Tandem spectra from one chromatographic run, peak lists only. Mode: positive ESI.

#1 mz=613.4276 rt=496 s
(317.1744, 4)
(337.1048, 2)
(561.2427, 2)
(609.8633, 2)
(609.9128, 3)
(610.3560, 3)
(610.4161, 7)
(610.9091, 3)
(611.4107, 21)
(613.4222, 100)

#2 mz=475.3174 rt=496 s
(251.0467, 18)
(307.1104, 18)
(363.1750, 14)
(364.1713, 5)
(423.1996, 8)
(472.2952, 4)
(472.3699, 20)
(473.3316, 11)
(473.3712, 9)
(475.3218, 100)

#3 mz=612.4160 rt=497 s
(259.0348, 2)
(269.1359, 3)
(317.1715, 3)
(609.3499, 3)
(609.4103, 7)
(609.8448, 2)
(609.9103, 4)
(610.3664, 2)
(610.4114, 4)
(612.4169, 100)

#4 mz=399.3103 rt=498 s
(337.1025, 4)
(397.2905, 22)
(399.3086, 100)

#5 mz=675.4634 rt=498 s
(337.1057, 15)
(338.1050, 3)
(349.1815, 2)
(365.1360, 37)
(366.1446, 5)
(671.9368, 2)
(672.4438, 9)
(672.9450, 3)
(673.4858, 28)
(675.4668, 100)

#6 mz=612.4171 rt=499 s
(259.0352, 1)
(269.1367, 1)
(283.2611, 1)
(315.0977, 1)
(609.3404, 2)
(609.4088, 4)
(609.8607, 1)
(609.9074, 3)
(610.4064, 2)
(612.4160, 100)

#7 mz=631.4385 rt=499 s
(305.1602, 2)
(335.2225, 1)
(589.3438, 2)
(627.9218, 2)
(628.3683, 2)
(628.4447, 4)
(629.4062, 9)
(629.4580, 26)
(629.9072, 2)
(631.4415, 100)

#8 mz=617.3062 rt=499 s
(179.0687, 15)
(259.0327, 16)
(269.1366, 17)
(315.0971, 24)
(477.9880, 14)
(540.0065, 33)
(613.9188, 22)
(614.4294, 31)
(615.4416, 25)
(617.3065, 100)

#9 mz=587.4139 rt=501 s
(143.0356, 2)
(379.2093, 4)
(397.2206, 3)
(398.2235, 2)
(411.3640, 2)
(533.2535, 2)
(535.2904, 2)
(584.3981, 2)
(585.4337, 19)
(587.4122, 100)

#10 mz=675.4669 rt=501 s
(337.1057, 22)
(338.1096, 3)
(349.1715, 3)
(365.1366, 43)
(366.1396, 6)
(672.4486, 15)
(672.9447, 6)
(673.4861, 43)
(673.9313, 3)
(675.4655, 100)

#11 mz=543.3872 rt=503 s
(217.1061, 2)
(337.1070, 1)
(483.3399, 1)
(499.3404, 1)
(505.2888, 2)
(540.3921, 3)
(541.3021, 1)
(541.4092, 20)
(543.3873, 100)

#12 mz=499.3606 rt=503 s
(397.2993, 1)
(455.3507, 2)
(456.3506, 1)
(483.3477, 3)
(497.2887, 3)
(497.3782, 12)
(497.8326, 1)
(499.3612, 100)

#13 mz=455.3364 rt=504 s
(133.1021, 2)
(203.1789, 2)
(407.3366, 2)
(437.3442, 6)
(438.3525, 2)
(452.3189, 8)
(453.2391, 2)
(453.2782, 2)
(453.3435, 9)
(455.3354, 100)

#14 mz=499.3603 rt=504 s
(158.9616, 1)
(226.9552, 2)
(322.8631, 1)
(455.3362, 1)
(483.3481, 2)
(496.3344, 2)
(497.2787, 2)
(497.3780, 11)
(499.3608, 100)

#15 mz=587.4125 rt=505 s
(411.3644, 4)
(517.3267, 2)
(541.2838, 5)
(542.2976, 3)
(584.3856, 21)
(584.8853, 9)
(585.3904, 14)
(585.4351, 34)
(585.8986, 2)
(587.4143, 100)

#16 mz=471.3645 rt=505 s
(121.1018, 2)
(133.1026, 2)
(175.1485, 2)
(191.1835, 1)
(307.1110, 2)
(451.3192, 1)
(454.3338, 1)
(469.2592, 1)
(469.3427, 3)
(471.3667, 100)

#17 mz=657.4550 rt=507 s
(611.3978, 1)
(653.4396, 1)
(653.8757, 2)
(654.3751, 1)
(654.4443, 2)
(654.8734, 1)
(655.3569, 1)
(655.4371, 4)
(655.8607, 1)
(657.4557, 100)

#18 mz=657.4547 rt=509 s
(309.2820, 1)
(310.2839, 1)
(337.1047, 1)
(653.9368, 1)
(654.4481, 1)
(655.3551, 1)
(655.4473, 2)
(655.9315, 1)
(657.4553, 100)

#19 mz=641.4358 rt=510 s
(117.0918, 1)
(305.1581, 4)
(325.1984, 1)
(337.1012, 1)
(638.4330, 2)
(638.9103, 1)
(639.4204, 4)
(639.8753, 1)
(639.9130, 1)
(641.4360, 100)

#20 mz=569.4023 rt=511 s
(158.9671, 1)
(226.9506, 2)
(322.8682, 1)
(390.8522, 1)
(566.3373, 1)
(566.3963, 2)
(567.3054, 2)
(567.3690, 4)
(567.8708, 1)
(569.4030, 100)

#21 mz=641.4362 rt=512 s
(117.0907, 1)
(305.1575, 2)
(325.1975, 1)
(337.1045, 1)
(389.2539, 1)
(638.4250, 1)
(638.9153, 1)
(639.4111, 2)
(639.4509, 1)
(641.4360, 100)

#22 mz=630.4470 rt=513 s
(117.0919, 39)
(175.1358, 26)
(313.1962, 26)
(331.2127, 25)
(389.2483, 42)
(447.2891, 24)
(626.9141, 27)
(627.4368, 100)
(627.9137, 23)
(628.4477, 52)

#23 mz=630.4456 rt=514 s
(117.0927, 74)
(175.1333, 62)
(313.2007, 37)
(389.2513, 76)
(447.2946, 49)
(505.3281, 47)
(563.3751, 48)
(626.9182, 39)
(627.4429, 100)
(628.4640, 42)

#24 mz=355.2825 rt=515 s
(109.1030, 5)
(355.2814, 100)

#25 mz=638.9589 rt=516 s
(305.1593, 55)
(337.1112, 31)
(389.2521, 35)
(505.3365, 29)
(571.3990, 100)
(572.3982, 33)
(635.4319, 50)
(636.4102, 50)
(636.4873, 32)
(637.4127, 96)

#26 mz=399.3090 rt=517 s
(109.1007, 22)
(157.1029, 4)
(397.3210, 7)
(399.3085, 100)

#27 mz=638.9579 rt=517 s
(305.1565, 72)
(325.1975, 23)
(337.1035, 27)
(389.2495, 25)
(505.3377, 26)
(571.3921, 35)
(635.4117, 30)
(635.4576, 32)
(636.4059, 33)
(637.4110, 100)

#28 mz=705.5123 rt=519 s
(365.1349, 20)
(366.1401, 3)
(542.4427, 5)
(702.4783, 4)
(702.5148, 5)
(703.3716, 2)
(703.4510, 8)
(703.4984, 11)
(703.9450, 3)
(705.5122, 100)

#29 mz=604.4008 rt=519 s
(101.0610, 5)
(261.1162, 5)
(365.1384, 8)
(428.2345, 4)
(553.2549, 5)
(601.4459, 30)
(601.9211, 4)
(602.3649, 7)
(602.4108, 9)
(604.3987, 100)

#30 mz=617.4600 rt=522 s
(317.1736, 6)
(393.9691, 5)
(415.9762, 3)
(455.9884, 4)
(475.9931, 5)
(477.9870, 12)
(540.0052, 23)
(558.0172, 8)
(615.4374, 15)
(617.4590, 100)

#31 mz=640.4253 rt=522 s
(305.1580, 6)
(325.1995, 6)
(337.1010, 3)
(637.3618, 3)
(637.4347, 7)
(637.5033, 7)
(637.9111, 4)
(638.4077, 7)
(638.9164, 3)
(640.4261, 100)

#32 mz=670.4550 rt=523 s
(621.4210, 1)
(667.3849, 4)
(667.4500, 4)
(667.5088, 6)
(667.8860, 2)
(667.9373, 2)
(668.3865, 1)
(668.4361, 2)
(668.5153, 3)
(670.4558, 100)

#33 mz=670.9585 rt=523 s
(667.4050, 1)
(667.4609, 2)
(667.5095, 3)
(667.8818, 1)
(668.4250, 1)
(668.4533, 1)
(668.5136, 2)
(669.4061, 2)
(669.4551, 3)
(670.9588, 100)

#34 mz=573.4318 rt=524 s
(261.1128, 1)
(322.8667, 1)
(337.1007, 3)
(338.1137, 1)
(570.3995, 1)
(571.3619, 3)
(571.4178, 11)
(571.8549, 1)
(571.8791, 1)
(573.4333, 100)

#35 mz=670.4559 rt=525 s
(117.0919, 1)
(389.2489, 1)
(447.2971, 1)
(667.3937, 1)
(667.5058, 1)
(667.9501, 1)
(668.3837, 1)
(668.4420, 1)
(668.5173, 1)
(670.4567, 100)

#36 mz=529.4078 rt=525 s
(526.3845, 1)
(527.3218, 1)
(527.3892, 5)
(529.4078, 100)

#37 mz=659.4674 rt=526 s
(117.0913, 25)
(175.1319, 19)
(305.1588, 23)
(389.2503, 24)
(447.2924, 28)
(505.3363, 30)
(563.3774, 13)
(656.4391, 23)
(657.4868, 100)
(659.4731, 44)

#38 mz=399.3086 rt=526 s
(397.3256, 9)
(399.3074, 100)

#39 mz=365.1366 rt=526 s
(90.9774, 13)
(119.0829, 3)
(145.1037, 7)
(158.9655, 7)
(159.1173, 5)
(243.0998, 8)
(300.8839, 5)
(365.1363, 100)

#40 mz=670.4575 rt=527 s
(117.0915, 1)
(175.1328, 1)
(389.2533, 1)
(407.2036, 1)
(447.2954, 1)
(563.3786, 1)
(667.3898, 1)
(667.4406, 1)
(667.5070, 1)
(670.4571, 100)

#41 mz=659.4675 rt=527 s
(117.0907, 26)
(175.1324, 15)
(305.1558, 19)
(313.2003, 12)
(331.2123, 18)
(389.2528, 17)
(447.2977, 25)
(505.3327, 25)
(621.4156, 12)
(657.4911, 100)

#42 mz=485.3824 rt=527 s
(466.3915, 1)
(483.3719, 7)
(485.3808, 100)

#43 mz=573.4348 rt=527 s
(257.0256, 4)
(261.1112, 2)
(337.1040, 4)
(365.1388, 3)
(460.8085, 2)
(570.3716, 1)
(570.4370, 4)
(571.4184, 16)
(571.8676, 3)
(573.4341, 100)

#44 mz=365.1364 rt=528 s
(90.9765, 19)
(158.9648, 8)
(243.0984, 6)
(300.8865, 7)
(365.1364, 100)

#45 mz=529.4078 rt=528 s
(487.3128, 1)
(527.3892, 8)
(529.4074, 100)

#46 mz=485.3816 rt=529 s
(445.3047, 1)
(483.3612, 3)
(485.3819, 100)

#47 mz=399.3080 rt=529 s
(397.2964, 8)
(397.3275, 27)
(399.3085, 100)

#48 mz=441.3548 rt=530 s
(137.0966, 2)
(438.3447, 15)
(439.3481, 12)
(441.3556, 100)

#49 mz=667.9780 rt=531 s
(186.1237, 21)
(407.2047, 19)
(447.2961, 23)
(459.3201, 27)
(505.3359, 21)
(621.4261, 29)
(664.4304, 33)
(664.4670, 33)
(665.4897, 100)
(666.4403, 37)

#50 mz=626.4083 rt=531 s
(541.0078, 10)
(622.0302, 4)
(622.9354, 5)
(623.0302, 100)
(623.3758, 5)
(623.4174, 7)
(623.9084, 5)
(624.0326, 24)
(624.4173, 5)
(626.4131, 16)

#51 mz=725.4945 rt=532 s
(157.1241, 3)
(438.2904, 5)
(438.7904, 3)
(706.4886, 4)
(722.3907, 3)
(722.4606, 5)
(722.9663, 4)
(723.3840, 3)
(723.4905, 14)
(725.4995, 100)

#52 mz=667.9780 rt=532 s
(365.1398, 11)
(389.2504, 13)
(447.2989, 13)
(459.3210, 17)
(664.4483, 22)
(664.4843, 20)
(665.3872, 14)
(665.4903, 100)
(665.9252, 11)
(666.4283, 42)

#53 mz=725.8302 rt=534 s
(337.1039, 3)
(389.2607, 2)
(438.2885, 3)
(679.4573, 3)
(706.4846, 3)
(722.3874, 2)
(722.4945, 4)
(722.9716, 3)
(723.5034, 8)
(725.8316, 100)

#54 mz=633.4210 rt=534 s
(158.9666, 6)
(226.9493, 12)
(608.3723, 4)
(630.4248, 17)
(630.6705, 5)
(630.9154, 8)
(631.3060, 3)
(631.3471, 6)
(631.4203, 51)
(633.4199, 100)

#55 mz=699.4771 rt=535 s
(175.1334, 1)
(226.9483, 1)
(349.1809, 3)
(459.3243, 3)
(669.4539, 1)
(696.4451, 3)
(696.9624, 2)
(697.4612, 5)
(697.9670, 3)
(699.4775, 100)

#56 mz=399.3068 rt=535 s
(95.0858, 4)
(131.0850, 4)
(147.1163, 4)
(159.1165, 4)
(175.1119, 4)
(383.3263, 4)
(399.3075, 100)

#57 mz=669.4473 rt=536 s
(143.1061, 4)
(666.4498, 5)
(666.4976, 11)
(666.7414, 6)
(666.9387, 4)
(667.0894, 7)
(667.1944, 6)
(667.4492, 21)
(667.8680, 3)
(669.4485, 100)

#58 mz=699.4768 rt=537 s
(117.0896, 1)
(175.1323, 1)
(226.9496, 1)
(349.1786, 1)
(389.2504, 1)
(696.4508, 1)
(696.9565, 1)
(697.4614, 3)
(697.9568, 2)
(699.4772, 100)

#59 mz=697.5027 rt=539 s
(117.0915, 34)
(175.1315, 33)
(349.1824, 25)
(389.2511, 33)
(447.2928, 39)
(505.3365, 41)
(563.3798, 31)
(679.4595, 22)
(694.4592, 100)
(695.4725, 49)

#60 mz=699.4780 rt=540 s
(117.0919, 1)
(389.2495, 1)
(447.2934, 1)
(505.3373, 1)
(696.4539, 1)
(697.4600, 1)
(699.4778, 100)

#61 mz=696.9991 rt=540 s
(117.0905, 24)
(175.1342, 27)
(233.1758, 25)
(447.2960, 35)
(505.3375, 29)
(563.3727, 19)
(621.4163, 22)
(693.4559, 100)
(694.4570, 67)
(695.4647, 46)

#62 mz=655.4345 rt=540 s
(305.1558, 10)
(337.1039, 62)
(338.1091, 48)
(339.1124, 11)
(620.9221, 5)
(632.4344, 5)
(652.4268, 18)
(652.9335, 10)
(653.4360, 31)
(655.4335, 100)

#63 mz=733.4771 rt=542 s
(698.4709, 11)
(699.4780, 100)
(699.9773, 77)
(700.4788, 41)
(700.9804, 16)
(702.4554, 8)
(730.4561, 6)
(730.5032, 13)
(730.8190, 7)
(731.5273, 37)

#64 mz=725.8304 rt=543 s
(117.0911, 2)
(351.2273, 2)
(389.2527, 2)
(409.2697, 3)
(447.2940, 2)
(525.3528, 3)
(621.4160, 2)
(722.4711, 2)
(723.4843, 5)
(725.8324, 100)

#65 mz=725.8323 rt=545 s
(117.0928, 2)
(438.2866, 2)
(438.7925, 2)
(447.2913, 2)
(496.3340, 2)
(525.3511, 2)
(599.4306, 2)
(723.3891, 2)
(723.4921, 3)
(725.8328, 100)

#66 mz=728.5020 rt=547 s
(599.4288, 4)
(724.9665, 13)
(725.4964, 94)
(725.7301, 3)
(725.8319, 100)
(725.9728, 4)
(726.1666, 62)
(726.5015, 35)
(726.8378, 14)
(728.4965, 67)

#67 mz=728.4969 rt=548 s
(599.4284, 2)
(724.9691, 11)
(725.4977, 79)
(725.8333, 84)
(725.9730, 4)
(726.1669, 58)
(726.3981, 2)
(726.5000, 32)
(726.8333, 12)
(728.4987, 100)

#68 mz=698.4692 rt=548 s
(226.9521, 5)
(337.1024, 5)
(349.1899, 5)
(563.3792, 3)
(695.4372, 4)
(695.5068, 9)
(695.9407, 4)
(696.4604, 11)
(696.9617, 9)
(698.4675, 100)

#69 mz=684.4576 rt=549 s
(337.1036, 4)
(338.1096, 4)
(365.1301, 4)
(366.1349, 6)
(661.9583, 3)
(680.9467, 28)
(681.4412, 20)
(681.9438, 5)
(682.4476, 6)
(684.4545, 100)

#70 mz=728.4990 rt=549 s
(117.0920, 1)
(599.4321, 1)
(724.9706, 5)
(725.4977, 35)
(725.8339, 38)
(725.9779, 2)
(726.1682, 26)
(726.5013, 15)
(726.8361, 5)
(728.4988, 100)

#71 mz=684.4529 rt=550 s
(366.1384, 5)
(367.1485, 3)
(661.4492, 5)
(661.9603, 4)
(680.4440, 4)
(680.9441, 25)
(681.4465, 26)
(681.9496, 9)
(682.4543, 5)
(684.4537, 100)

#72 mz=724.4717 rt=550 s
(117.0920, 19)
(389.2527, 19)
(447.2941, 29)
(505.3339, 25)
(563.3759, 11)
(599.4292, 14)
(621.4222, 18)
(679.4655, 15)
(721.4849, 13)
(724.4675, 100)

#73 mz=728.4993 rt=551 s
(389.2513, 1)
(505.3301, 1)
(724.9688, 2)
(725.4974, 21)
(725.8326, 26)
(725.9841, 1)
(726.1665, 17)
(726.5013, 9)
(726.8361, 4)
(728.4991, 100)

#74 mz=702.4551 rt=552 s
(117.0907, 6)
(226.9503, 14)
(365.1348, 23)
(698.9572, 7)
(699.4740, 51)
(699.8610, 8)
(699.9808, 35)
(700.2103, 6)
(700.4758, 23)
(702.4551, 100)

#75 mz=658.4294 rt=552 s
(305.1562, 9)
(655.3529, 8)
(655.4449, 20)
(655.8481, 6)
(655.9462, 11)
(656.1917, 11)
(656.3633, 7)
(656.4359, 24)
(656.6877, 9)
(658.4266, 100)

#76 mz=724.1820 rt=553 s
(117.0918, 63)
(157.1031, 60)
(175.1320, 65)
(337.1031, 74)
(389.2503, 100)
(447.2912, 94)
(505.3316, 94)
(563.3762, 88)
(621.4183, 70)
(679.4562, 85)

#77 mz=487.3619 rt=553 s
(233.1160, 10)
(240.9165, 11)
(485.3464, 5)
(487.3599, 100)

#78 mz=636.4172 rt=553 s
(90.9782, 4)
(158.9622, 8)
(226.9523, 40)
(337.1089, 7)
(633.3472, 9)
(633.4339, 29)
(633.8389, 6)
(633.9255, 6)
(634.4325, 11)
(636.4166, 100)

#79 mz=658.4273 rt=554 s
(305.1552, 3)
(655.3542, 4)
(655.4507, 13)
(655.8646, 3)
(655.9440, 18)
(656.1898, 9)
(656.4449, 11)
(656.6985, 7)
(656.9257, 7)
(658.4300, 100)

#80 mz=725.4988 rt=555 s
(117.0901, 2)
(175.1337, 3)
(389.2514, 3)
(447.2936, 4)
(467.3072, 3)
(505.3351, 4)
(563.3737, 3)
(621.4158, 3)
(679.4595, 2)
(725.4989, 100)

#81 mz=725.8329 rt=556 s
(389.2518, 2)
(438.2903, 3)
(447.2920, 4)
(467.3091, 3)
(505.3357, 3)
(563.3767, 2)
(621.4170, 2)
(679.4622, 2)
(723.3959, 3)
(725.8325, 100)

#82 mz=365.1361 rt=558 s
(90.9777, 35)
(105.0331, 8)
(158.9648, 21)
(226.9505, 7)
(243.0980, 5)
(300.8868, 7)
(365.1370, 100)

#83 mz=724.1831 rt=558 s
(380.2491, 67)
(389.2495, 93)
(409.2662, 58)
(438.2877, 83)
(447.2945, 91)
(467.3105, 58)
(496.3307, 65)
(525.3458, 85)
(679.4658, 54)
(721.4763, 100)

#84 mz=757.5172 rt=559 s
(226.9512, 2)
(727.4916, 2)
(727.9955, 2)
(728.5037, 3)
(729.0007, 2)
(753.9859, 4)
(754.5058, 8)
(755.5067, 6)
(755.5576, 5)
(757.5214, 100)

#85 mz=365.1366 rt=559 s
(90.9780, 29)
(158.9647, 22)
(226.9521, 13)
(300.8863, 5)
(301.8904, 4)
(363.3773, 5)
(365.1376, 100)

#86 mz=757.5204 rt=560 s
(447.2893, 1)
(505.3312, 1)
(679.4670, 1)
(727.4814, 1)
(727.9899, 1)
(728.5046, 1)
(754.5049, 5)
(754.9953, 1)
(755.5205, 3)
(757.5208, 100)

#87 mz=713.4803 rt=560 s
(117.0912, 5)
(157.1234, 4)
(409.2651, 4)
(438.2861, 4)
(447.2921, 5)
(467.3111, 6)
(496.3277, 5)
(711.4896, 6)
(711.5395, 4)
(713.4766, 100)

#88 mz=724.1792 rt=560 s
(380.2501, 71)
(389.2520, 63)
(409.2668, 88)
(438.2851, 100)
(447.2948, 86)
(467.3135, 77)
(467.8152, 64)
(496.3303, 67)
(554.3691, 74)
(679.4619, 63)

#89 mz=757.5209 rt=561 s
(117.0924, 1)
(186.1239, 1)
(447.2906, 1)
(505.3381, 1)
(621.4196, 1)
(679.4591, 1)
(753.9930, 1)
(754.5134, 2)
(755.5193, 2)
(757.5214, 100)

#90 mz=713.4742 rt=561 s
(117.0924, 4)
(389.2541, 5)
(409.2665, 6)
(438.2925, 5)
(467.3098, 4)
(690.4747, 5)
(710.4748, 5)
(711.4818, 5)
(711.5416, 4)
(713.4756, 100)

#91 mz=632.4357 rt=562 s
(90.9783, 6)
(158.9646, 16)
(226.9514, 29)
(564.4308, 5)
(629.4330, 7)
(629.4949, 24)
(630.4183, 13)
(630.5052, 8)
(630.9355, 7)
(632.4321, 100)

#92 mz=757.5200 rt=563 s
(389.2513, 1)
(447.2943, 1)
(505.3376, 1)
(563.3772, 1)
(621.4177, 1)
(755.5576, 1)
(757.5205, 100)

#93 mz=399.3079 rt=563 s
(397.2999, 4)
(399.3095, 100)

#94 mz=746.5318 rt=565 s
(117.0920, 17)
(389.2499, 19)
(447.2934, 21)
(505.3348, 19)
(563.3781, 15)
(725.4999, 90)
(725.8354, 100)
(726.1678, 59)
(726.5026, 27)
(726.8401, 14)

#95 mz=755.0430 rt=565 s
(117.0912, 66)
(175.1336, 60)
(389.2499, 91)
(447.2929, 95)
(505.3335, 100)
(563.3760, 74)
(621.4180, 80)
(679.4620, 56)
(751.5219, 65)
(753.4802, 58)

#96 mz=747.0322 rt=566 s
(117.0911, 16)
(389.2500, 22)
(447.2938, 20)
(505.3351, 15)
(563.3770, 13)
(725.5001, 80)
(725.8336, 100)
(726.1678, 60)
(726.5013, 21)
(726.8381, 17)

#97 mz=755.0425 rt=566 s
(117.0917, 85)
(175.1328, 55)
(186.1244, 55)
(447.2921, 97)
(505.3330, 77)
(563.3763, 72)
(621.4146, 72)
(679.4598, 75)
(751.5153, 100)
(752.5223, 69)

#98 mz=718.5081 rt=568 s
(186.1244, 45)
(380.2460, 52)
(389.2503, 52)
(409.2663, 75)
(438.2870, 96)
(447.2930, 51)
(467.3075, 100)
(496.3324, 63)
(496.8329, 47)
(715.5332, 55)

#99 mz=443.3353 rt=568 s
(179.0696, 5)
(259.0288, 4)
(315.0985, 4)
(333.1077, 4)
(389.1865, 4)
(441.3114, 6)
(443.3362, 100)

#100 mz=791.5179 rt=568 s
(756.5093, 12)
(757.0146, 11)
(757.5212, 100)
(758.0244, 90)
(758.5262, 50)
(759.0302, 20)
(788.8738, 58)
(789.2078, 76)
(789.5441, 61)
(789.8778, 28)

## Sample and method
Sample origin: Homo sapiens
Instrument: impact
Study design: Fecal metabolomics of children and adolescents with type 1 diabetes compared with healthy controls. Stool extracts were analysed by untargeted LC-MS/MS, with solvent, resuspension and no-injection blanks and standard mixes as controls.
Sample: clinical group: healthy; method: C18 reverse phase, positive ESI, Bruker Maxis Impact; material: feces; extract: methanol-water (1:1)
Dataset: SEED Grants - - Fecal
Accession: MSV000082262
